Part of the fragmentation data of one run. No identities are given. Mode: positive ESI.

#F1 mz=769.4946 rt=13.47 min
109.0974 3; 110.1034 3; 113.0668 4; 119.0873 3; 124.9981 3; 143.0862 2; 184.0739 28; 185.0806 3; 191.1064 3; 193.0896 3; 235.0944 3; 235.1703 3; 243.2111 3; 295.1042 2; 295.1953 2; 313.2689 3; 314.2743 3; 335.2603 3; 336.2863 3; 337.2746 4; 338.2981 4; 342.2787 5; 345.1556 2; 347.2169 3; 357.2736 3; 362.3204 3; 444.3459 3; 489.2525 6; 491.2567 3; 519.2925 3; 620.7776 3; 643.4608 3; 659.5266 3; 767.4124 9; 767.4644 23; 769.4883 100

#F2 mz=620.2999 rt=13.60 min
269.9384 3; 287.9476 4; 289.9448 6; 290.9282 4; 291.9390 4; 311.9476 4; 329.9584 4; 331.9530 11; 333.9500 4; 351.9611 9; 353.9549 5; 373.9637 3; 393.9711 21; 395.9669 3; 413.9776 12; 415.9738 13; 455.9876 19; 457.9857 6; 459.2169 4; 460.2232 4; 461.2316 7; 475.9941 21; 477.9902 38; 478.9850 4; 533.2560 5; 540.0071 100; 541.0081 9; 558.0179 33; 559.0220 3; 561.2861 68; 562.2898 27; 563.2900 3; 575.2668 4; 593.2794 10; 594.2825 4; 620.3008 4

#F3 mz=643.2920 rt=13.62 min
95.0783 3; 148.1243 3; 152.0492 3; 177.0542 3; 181.1024 3; 187.1510 3; 191.1062 4; 213.1666 4; 219.1324 3; 227.1357 3; 241.1836 3; 245.1401 3; 277.1388 3; 314.0665 3; 321.1398 4; 519.4033 3; 531.4052 3; 539.2369 3; 575.3835 3; 641.4688 3; 643.2835 100

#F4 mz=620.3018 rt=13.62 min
331.9545 3; 351.9606 2; 393.9713 6; 413.9780 4; 415.9724 4; 447.2174 2; 455.9886 6; 457.9829 2; 459.2182 5; 460.2254 7; 461.2333 9; 462.2393 3; 473.2328 3; 475.9952 8; 477.9890 13; 487.2497 3; 492.2524 2; 505.2238 3; 515.2448 2; 519.2416 2; 520.2468 2; 533.2560 7; 534.2592 3; 540.0065 31; 541.0095 3; 547.2682 2; 558.0172 12; 561.2855 100; 562.2886 36; 563.2927 5; 575.2652 4; 589.2802 3; 592.2708 3; 593.2773 13; 594.2789 5; 620.2991 4

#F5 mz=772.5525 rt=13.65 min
142.0854 8; 150.1363 2; 180.1732 1; 184.0743 2; 203.1117 2; 207.0003 2; 227.1018 2; 251.0967 2; 259.2060 2; 262.2537 3; 277.1802 2; 278.1949 1; 283.0553 1; 304.2659 2; 313.2730 20; 314.2786 5; 333.3037 1; 345.1719 1; 360.2254 1; 362.3049 100; 363.3092 29; 364.3125 3; 380.3044 1; 381.3235 2; 419.2203 1; 452.2787 2; 460.2796 3; 461.2983 2; 528.2193 2; 557.3888 1; 654.4672 2; 659.5346 2; 712.5719 1; 769.4864 5; 770.4856 8; 772.5560 5

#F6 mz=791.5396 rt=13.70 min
119.0815 7; 133.1053 8; 184.0740 100; 245.2276 6; 261.2218 6; 264.1467 6; 279.2352 8; 284.8119 6; 295.1327 8; 313.2797 6; 335.2660 9; 338.1658 6; 341.2813 7; 353.2624 9; 357.2869 7; 362.3014 9; 367.1340 6; 369.1889 6; 380.3114 6; 399.2137 6; 399.3122 6; 402.2709 7; 418.3675 6; 457.1917 7; 497.3083 18; 498.3185 10; 535.2829 6; 629.4828 6

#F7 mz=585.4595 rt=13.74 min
105.0682 48; 107.0872 36; 109.1002 32; 119.0872 34; 121.1024 49; 123.1163 29; 125.0959 31; 133.1007 58; 135.1168 95; 145.1000 66; 147.1157 94; 149.1341 39; 157.0991 31; 159.1178 60; 161.1330 41; 163.1452 31; 171.1163 44; 173.1334 49; 175.1510 57; 183.1098 44; 187.1460 57; 197.1260 48; 201.1617 37; 203.1790 38; 213.1653 46; 215.1830 72; 231.1759 53; 241.1897 30; 261.2174 51; 271.2002 37; 307.2240 99; 335.2554 80; 493.4013 68; 558.0151 100; 567.4284 49; 568.4499 40

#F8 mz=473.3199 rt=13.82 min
107.0835 4; 123.0947 4; 133.1029 6; 159.1188 4; 162.1208 3; 164.1243 3; 179.0641 4; 205.1591 4; 211.1321 3; 229.1002 4; 235.2118 3; 248.9505 3; 249.0209 5; 249.0662 55; 250.0689 7; 251.0420 6; 305.1307 71; 306.1335 19; 307.1384 5; 308.1094 4; 361.1922 100; 362.1543 6; 362.1958 28; 363.1898 6; 384.2909 5; 417.2545 19; 418.2635 7; 429.2832 4; 470.3578 4; 473.3199 4

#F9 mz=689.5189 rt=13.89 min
159.1103 4; 165.1470 4; 193.0418 4; 195.1056 3; 238.2507 3; 263.2441 4; 277.1291 4; 280.2039 4; 313.2708 5; 337.2762 4; 351.3151 4; 354.1794 3; 355.1353 4; 407.2329 4; 435.3009 4; 575.5140 4; 576.5058 4; 584.4191 4; 627.5794 3; 650.3967 4; 675.5836 3; 687.3528 4; 687.4948 5; 689.5153 100

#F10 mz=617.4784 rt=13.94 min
147.0769 6; 245.9379 6; 248.9821 6; 268.9872 7; 269.9983 9; 274.9262 7; 287.9472 10; 289.9455 14; 292.9233 6; 311.9491 6; 329.9606 7; 331.9547 23; 333.9606 6; 335.2164 28; 336.2246 16; 337.2035 6; 339.2462 30; 340.2601 8; 349.9677 13; 353.9606 7; 373.9584 10; 393.9698 23; 413.9768 10; 414.9711 8; 415.9696 13; 455.9329 6; 455.9817 12; 475.9887 19; 476.2860 7; 477.9933 38; 539.9393 7; 540.0095 72; 558.0193 25; 561.2809 14; 615.4503 8; 617.4710 100

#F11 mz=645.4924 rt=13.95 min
95.0794 3; 149.1342 4; 159.1171 3; 160.1187 4; 162.9225 4; 181.1272 5; 218.1562 4; 218.1953 4; 223.0920 4; 249.1826 3; 257.2410 3; 265.1722 4; 283.1068 4; 297.1399 4; 310.2566 4; 325.1773 3; 335.1943 6; 347.1576 4; 348.2952 3; 358.2777 3; 365.2748 4; 391.2083 12; 396.1398 4; 399.1238 4; 520.4069 4; 600.4247 3; 629.4672 3; 643.4473 5; 643.4962 5; 645.4919 100

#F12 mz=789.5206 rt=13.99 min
115.0912 5; 151.1166 5; 163.1081 5; 170.9699 5; 175.1369 6; 177.1293 5; 184.0237 7; 184.0727 100; 185.0751 33; 186.0793 9; 187.0820 5; 215.1974 4; 263.0957 5; 270.2495 5; 273.1305 6; 284.8155 5; 293.0943 4; 303.0413 4; 315.2403 5; 331.2556 5; 366.1350 7; 392.0960 5; 396.2330 5; 425.2415 5; 471.3438 5; 497.3253 5; 531.2773 5; 533.2888 8; 619.4855 7; 654.8459 5; 661.5038 6; 786.5869 5; 787.6327 4

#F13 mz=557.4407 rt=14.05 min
114.0758 4; 121.1031 10; 124.0805 5; 137.1330 5; 154.0580 4; 154.0901 4; 223.1007 4; 285.2950 4; 393.7421 4; 455.3332 4; 557.4375 100

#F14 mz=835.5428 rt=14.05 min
83.0807 5; 91.0530 4; 95.0850 11; 99.1178 6; 121.1012 4; 123.1194 6; 133.0912 5; 147.1138 5; 149.1296 5; 151.1465 8; 184.0698 12; 193.1297 5; 217.1961 5; 238.2441 5; 239.2338 8; 263.2429 6; 301.1705 4; 313.2694 14; 314.2862 5; 319.2592 5; 335.2585 4; 346.9768 5; 362.2562 7; 406.3245 6; 449.3889 4; 510.1156 4; 533.3028 4; 575.5009 100; 576.5076 55; 577.5209 12; 602.6089 4; 738.4677 4; 833.6287 8; 833.6951 4; 835.5478 5

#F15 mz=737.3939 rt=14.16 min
101.0403 2; 123.1220 2; 135.1143 2; 145.1028 3; 148.9977 2; 263.1801 2; 278.1896 2; 286.0296 12; 287.0290 2; 288.0317 3; 299.2501 2; 306.2724 2; 318.0551 8; 319.0875 2; 320.0529 8; 342.2048 3; 342.2791 100; 343.2823 23; 344.2990 3; 346.0844 6; 359.2095 2; 364.1917 2; 401.1506 2; 482.3070 3; 597.3018 2; 609.4504 4; 610.4585 3; 627.4722 10; 628.4481 3; 705.2892 4; 705.3619 28; 706.3650 12; 707.3574 11; 708.3813 3; 734.5531 2; 735.5512 3

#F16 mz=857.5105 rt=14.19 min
133.1009 4; 185.0423 3; 185.0855 3; 234.1965 3; 239.2326 3; 263.2520 3; 264.2523 3; 265.0106 5; 265.8334 3; 283.0183 100; 284.0244 9; 285.0091 3; 312.0856 3; 321.2629 3; 354.2451 3; 393.2220 3; 448.1454 3; 461.3628 3; 493.2655 3; 509.2288 3; 521.3367 3; 575.5020 12; 576.5132 6; 577.5084 6; 597.4721 6; 598.5007 4; 615.4976 3; 663.5348 3; 716.4565 3; 763.4642 4; 765.4873 3; 854.5930 5; 855.5891 3; 855.6343 4

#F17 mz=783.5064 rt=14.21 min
97.0307 1; 119.0867 1; 125.0030 2; 184.0737 100; 185.0773 5; 335.2528 1; 505.2821 6; 506.2770 2; 519.2970 4; 520.2825 1; 621.4396 1; 781.5529 1; 783.5044 27

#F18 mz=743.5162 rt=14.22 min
121.0991 7; 127.0381 8; 163.1471 6; 184.0743 24; 233.2308 13; 239.0940 9; 250.2601 6; 253.0972 6; 259.2075 6; 262.2520 100; 263.2574 26; 272.2567 8; 280.2552 13; 299.2032 6; 335.1686 6; 339.2882 6; 351.1872 6; 354.1932 7; 355.2031 7; 356.2001 7; 394.2303 7; 396.2313 7; 411.2156 7; 414.2126 22; 416.2149 10; 424.1130 7; 426.2129 7; 516.4718 15; 518.4889 9; 534.4987 17; 535.4904 6; 608.4182 12; 612.4166 6; 628.4592 11; 629.4790 7; 696.5378 7

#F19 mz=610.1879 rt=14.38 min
105.0736 8; 147.0679 9; 149.0405 7; 162.9039 7; 167.0542 56; 168.0619 8; 169.0496 7; 184.0755 9; 189.1669 8; 221.0809 27; 225.0425 7; 239.0949 55; 240.0927 14; 241.0950 11; 266.9945 15; 268.9818 7; 281.0518 15; 282.0506 7; 285.0105 39; 286.0114 16; 286.9644 7; 287.0090 9; 299.0613 51; 300.0593 16; 301.0630 15; 303.0177 12; 355.0686 100; 356.0716 44; 357.0663 26; 400.9792 11; 401.1357 7; 415.0315 17; 418.9972 30; 419.9984 8; 420.9847 8; 608.3050 8

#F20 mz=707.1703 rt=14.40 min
167.0600 7; 184.0383 4; 184.0723 6; 223.0649 13; 225.0634 8; 241.1904 5; 285.0111 14; 287.0039 4; 297.0891 5; 299.0686 6; 301.0605 10; 312.2351 4; 313.2139 5; 313.2719 6; 342.0210 4; 356.0699 11; 357.0746 13; 358.0615 5; 359.0219 4; 360.0253 13; 361.0266 5; 365.1288 5; 366.1411 4; 371.1007 7; 373.0955 11; 431.0865 7; 432.0811 5; 534.5285 4; 575.5085 5; 576.5067 5; 595.4700 9; 597.4918 7; 691.4423 4; 705.4449 4; 705.5469 4; 707.1707 100

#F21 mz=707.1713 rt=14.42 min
149.0429 2; 167.0577 3; 168.0583 2; 169.0542 1; 223.0644 5; 224.0640 3; 225.0454 4; 225.0579 4; 226.0422 2; 266.9944 2; 281.0514 2; 283.0428 2; 285.0080 5; 286.0113 2; 287.0097 5; 288.0064 2; 299.0607 6; 300.0643 4; 301.0618 6; 302.0638 2; 341.0198 2; 355.0677 7; 356.0733 9; 357.0704 15; 358.0691 4; 359.0277 7; 360.0323 4; 361.0324 3; 362.0250 2; 371.0935 1; 372.0946 2; 373.0864 2; 431.0915 2; 575.4982 1; 595.4772 2; 707.1689 100

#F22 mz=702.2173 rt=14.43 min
149.0429 7; 167.0565 16; 184.0733 5; 207.0345 4; 223.0641 51; 224.0649 11; 225.0432 29; 226.0504 6; 227.0377 3; 239.0971 4; 266.9977 7; 281.0498 12; 285.0107 42; 286.0099 10; 287.0080 4; 297.0820 10; 299.0621 68; 300.0634 16; 301.0558 6; 341.0186 12; 342.0164 4; 355.0698 100; 356.0715 33; 357.0691 19; 359.0287 54; 360.0306 19; 361.0275 13; 371.0991 18; 372.1004 4; 373.0811 8; 374.0866 5; 429.0893 16; 430.0910 9; 431.0907 6; 445.1222 4; 589.4735 5

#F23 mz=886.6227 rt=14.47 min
154.0478 2; 163.1474 2; 177.1277 3; 187.1473 2; 191.1429 2; 203.1795 3; 227.1768 1; 236.0966 2; 275.1975 1; 318.1666 4; 323.2744 4; 324.2809 2; 339.2811 2; 341.2841 12; 342.2770 2; 355.2552 2; 357.2768 18; 358.1973 2; 358.2790 3; 359.2777 2; 384.2195 2; 412.2521 2; 492.3075 3; 493.3305 2; 494.3255 100; 495.2700 2; 495.3307 29; 496.3296 6; 627.5339 2; 628.5380 2; 748.4857 1; 771.5029 3; 850.6019 2; 884.3812 2; 884.6045 48; 886.6194 5

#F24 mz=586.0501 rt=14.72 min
97.1033 5; 107.0856 6; 109.0718 6; 165.0269 5; 175.1503 5; 183.1226 6; 189.1702 5; 191.9516 5; 208.0731 7; 209.1468 5; 211.1323 5; 235.1073 5; 249.2188 6; 268.2657 5; 287.9499 7; 347.2627 5; 392.0348 6; 394.9666 6; 413.9677 7; 453.3252 5; 455.9805 7; 475.9828 11; 487.3648 5; 495.9845 6; 529.4658 6; 558.0189 100; 559.0237 10; 571.3826 5

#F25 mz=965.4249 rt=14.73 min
179.0338 3; 225.1325 3; 243.2048 3; 267.0398 3; 335.2263 4; 398.2959 3; 416.3314 3; 425.2184 3; 519.2916 13; 520.2927 5; 521.3730 3; 649.3580 3; 795.5057 3; 797.3065 3; 797.3828 6; 797.5144 100; 798.3491 3; 798.5195 56; 799.5289 20

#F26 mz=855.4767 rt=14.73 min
97.1054 6; 190.1233 5; 190.8979 5; 203.1798 5; 283.0194 100; 283.1473 5; 357.2314 5; 376.1240 5; 401.2364 5; 410.2687 5; 438.2979 5; 519.2954 10; 575.5073 20; 576.5137 15; 597.4862 7; 655.4740 5; 683.5219 6; 797.4166 6; 797.5187 40; 798.5163 20; 853.6172 5

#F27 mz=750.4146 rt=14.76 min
117.0948 4; 133.1016 4; 145.1016 6; 173.1305 5; 182.0513 4; 184.0750 9; 201.1664 5; 215.1756 4; 227.1385 5; 261.2235 5; 264.1385 6; 282.2893 4; 313.2773 22; 334.2413 4; 335.2542 10; 345.1691 8; 375.2857 4; 403.2960 4; 429.3341 4; 471.1622 4; 573.4915 7; 623.4261 4; 627.4698 5; 628.4700 5; 635.4390 5; 653.3226 5; 693.3516 7; 709.3769 100; 710.3820 53; 711.2173 4; 711.3774 53; 712.3834 18; 715.5335 5; 729.4163 4; 747.5242 4; 750.4144 5

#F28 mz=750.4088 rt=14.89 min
95.0490 2; 135.0729 2; 151.0685 2; 184.0757 7; 207.1080 2; 227.0834 2; 245.1913 2; 253.1574 2; 312.9356 2; 313.2386 2; 313.2781 4; 323.1512 2; 335.2602 8; 340.2281 2; 342.2870 2; 345.1508 2; 353.2114 2; 355.2597 3; 401.2693 2; 457.3219 2; 473.3135 2; 573.5016 2; 625.4469 3; 627.4608 2; 635.4518 2; 693.3602 3; 695.3482 2; 709.2530 2; 709.3813 100; 710.3847 42; 711.3137 5; 711.3775 45; 712.3787 12; 747.4359 2; 748.5874 3; 750.3976 3

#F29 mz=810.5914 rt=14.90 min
111.1183 7; 147.1161 6; 149.1354 6; 175.1382 7; 177.0915 9; 179.1796 6; 184.0725 67; 189.1588 8; 215.1767 7; 217.1983 7; 229.1581 10; 231.1716 5; 236.0923 14; 243.2128 6; 244.1463 5; 302.3375 5; 314.2967 5; 317.2544 5; 321.2490 8; 322.2635 5; 339.2680 31; 345.1793 6; 382.2011 6; 386.2267 5; 393.2073 6; 396.2079 6; 410.2290 6; 411.2281 5; 428.3321 5; 492.3102 100; 493.3165 32; 548.4984 5; 617.4859 6; 790.5336 5; 807.5439 5; 808.5928 5

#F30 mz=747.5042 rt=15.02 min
86.0639 4; 140.0725 3; 145.1065 4; 149.0025 5; 151.1449 3; 183.1019 3; 184.0728 9; 202.0837 3; 233.1819 3; 237.1029 3; 293.2167 3; 305.1826 3; 306.2859 3; 321.2655 5; 323.1918 3; 342.2676 4; 431.1677 3; 464.3443 3; 470.2954 3; 493.2627 3; 493.2953 4; 519.2989 7; 618.4440 3; 633.4534 6; 638.4836 3; 693.3416 5; 705.6404 4; 709.3781 100; 710.3262 4; 710.3923 25; 710.7123 3; 745.5816 3; 747.4975 31

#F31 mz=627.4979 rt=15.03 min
119.0853 7; 123.1105 5; 129.0750 5; 145.0598 9; 147.1187 9; 163.1455 6; 175.1469 8; 177.1633 7; 181.1317 6; 189.1717 7; 223.2003 6; 251.2367 7; 280.2684 5; 281.0970 5; 295.2422 7; 333.9474 8; 353.9112 5; 385.2760 5; 395.9768 5; 396.2914 5; 416.9808 6; 457.9887 7; 459.9731 5; 476.9994 7; 479.9939 5; 521.3193 5; 541.9862 10; 542.0299 15; 543.0131 5; 560.0293 6; 563.8713 5; 611.5142 7; 623.0277 8; 623.9323 6; 624.0344 100; 625.0410 25

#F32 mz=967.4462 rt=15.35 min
115.0762 4; 133.0882 3; 238.1206 3; 307.2053 4; 311.1611 4; 403.1045 3; 420.1788 3; 519.3021 9; 520.2968 3; 521.3077 8; 522.2907 3; 799.4407 7; 799.5326 100; 800.5348 64; 801.5369 18

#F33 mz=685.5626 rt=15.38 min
93.0684 40; 95.0875 77; 107.0865 44; 110.0624 40; 169.0305 43; 174.1453 45; 191.1099 38; 259.2096 38; 263.2147 46; 285.1903 42; 313.2776 54; 330.1885 40; 331.2618 68; 335.2677 44; 337.2766 45; 350.2349 39; 401.2655 94; 484.1205 39; 570.4488 45; 575.4965 99; 576.5128 40; 604.4155 42; 668.5341 47; 679.4528 39; 683.3446 40; 683.5208 100; 683.6003 48

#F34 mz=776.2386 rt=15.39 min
119.0795 7; 146.9788 6; 223.0628 25; 224.0665 8; 225.0450 19; 227.0278 7; 239.0942 11; 261.1854 7; 281.0519 14; 282.0461 6; 285.0106 14; 297.0826 8; 299.0611 38; 300.0600 15; 301.0676 7; 335.2607 14; 337.2809 7; 342.2771 8; 343.0125 8; 344.9752 7; 355.0713 100; 356.0716 34; 357.0737 17; 359.0262 48; 360.0289 9; 371.1051 20; 372.0991 8; 373.0803 14; 415.0397 6; 429.0833 11; 430.0856 10; 432.0926 6; 445.1268 8; 446.1138 7; 607.4544 6; 615.4893 8

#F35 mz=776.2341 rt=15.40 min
149.0443 7; 167.0567 12; 223.0632 31; 224.0652 6; 225.0449 16; 226.0467 4; 266.9966 5; 281.0528 11; 282.0526 3; 285.0107 28; 286.0133 7; 287.0097 4; 297.0828 7; 298.0884 3; 299.0209 3; 299.0620 57; 300.0607 20; 301.0608 5; 303.0222 4; 341.0119 5; 344.9743 3; 355.0703 100; 356.0707 32; 357.0681 21; 358.0709 5; 359.0282 57; 360.0273 16; 361.0227 5; 371.1007 26; 372.0945 6; 373.0826 9; 374.0788 4; 415.0335 5; 429.0891 20; 430.0921 7; 445.1226 7

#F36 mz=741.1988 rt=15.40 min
147.0670 8; 149.0446 14; 167.0549 32; 168.0546 5; 184.0744 4; 207.0318 6; 221.0835 12; 225.0434 19; 226.0414 4; 227.0461 4; 239.0945 25; 240.0968 6; 262.2505 6; 281.0524 19; 282.0519 8; 283.0339 4; 285.0095 11; 286.0077 4; 299.0627 100; 300.0632 25; 301.0586 10; 306.2791 3; 341.0202 14; 342.0197 5; 344.9756 16; 345.9778 6; 355.0677 18; 356.0733 4; 359.0268 43; 360.0316 14; 361.0273 8; 415.0360 22; 416.0400 11; 417.0394 6; 429.0901 8; 629.4750 4

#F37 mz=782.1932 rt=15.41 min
149.0444 3; 167.0537 7; 184.0738 25; 223.0624 10; 224.0640 4; 225.0589 5; 226.0587 5; 227.0436 4; 268.9770 3; 281.0575 4; 285.0133 4; 287.0115 6; 299.0678 11; 300.0660 8; 301.0610 10; 302.0585 5; 303.0566 3; 355.0706 10; 356.0688 15; 357.0673 19; 358.0672 11; 359.0329 6; 359.0646 6; 360.0264 7; 361.0294 7; 362.0280 3; 362.3005 4; 363.0192 4; 372.1007 5; 373.0993 9; 374.1031 8; 375.0882 5; 431.0904 7; 432.0878 4; 448.1224 3; 782.1902 100

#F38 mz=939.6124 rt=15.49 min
135.1166 3; 195.0987 3; 263.2367 3; 283.1353 2; 313.2734 4; 323.1659 3; 425.2052 3; 521.3031 3; 659.3571 5; 660.3636 3; 683.3093 3; 683.3738 3; 778.5344 4; 939.5991 100

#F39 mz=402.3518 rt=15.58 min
83.0834 3; 108.0591 11; 109.0606 4; 116.0511 3; 121.0638 6; 123.0448 3; 124.0514 3; 135.0466 3; 136.0508 33; 137.0590 100; 138.0670 33; 139.0712 8; 149.0614 9; 150.0647 9; 150.0984 3; 151.0719 3; 162.0670 5; 163.0736 5; 165.0537 3; 177.0913 99; 178.0917 9; 191.1116 6; 192.1122 3; 206.1349 3; 270.9195 2; 286.9732 3; 352.8773 2; 402.3484 36

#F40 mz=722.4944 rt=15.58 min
117.0689 6; 147.1197 10; 148.1250 5; 148.9914 9; 157.1237 6; 189.1261 5; 191.1138 4; 261.2027 5; 278.2481 4; 285.2494 6; 304.2697 6; 306.2729 6; 334.2719 4; 335.2477 5; 349.2358 5; 356.3013 5; 429.2371 5; 439.2035 28; 440.2032 6; 495.2694 88; 496.2199 5; 496.2685 30; 497.2712 9; 507.4046 7; 551.3326 90; 552.3268 29; 591.4219 5; 595.4746 7; 607.3932 100; 608.3892 24; 609.4020 7; 611.4760 5; 663.4564 34; 664.4617 17; 685.3785 8; 685.4328 45

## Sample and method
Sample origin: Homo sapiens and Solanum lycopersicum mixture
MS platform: maXis
Material: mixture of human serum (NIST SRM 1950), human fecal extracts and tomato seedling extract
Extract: 70/30 methanol/water, SPE Oasis HLB
Serum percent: 0
Title: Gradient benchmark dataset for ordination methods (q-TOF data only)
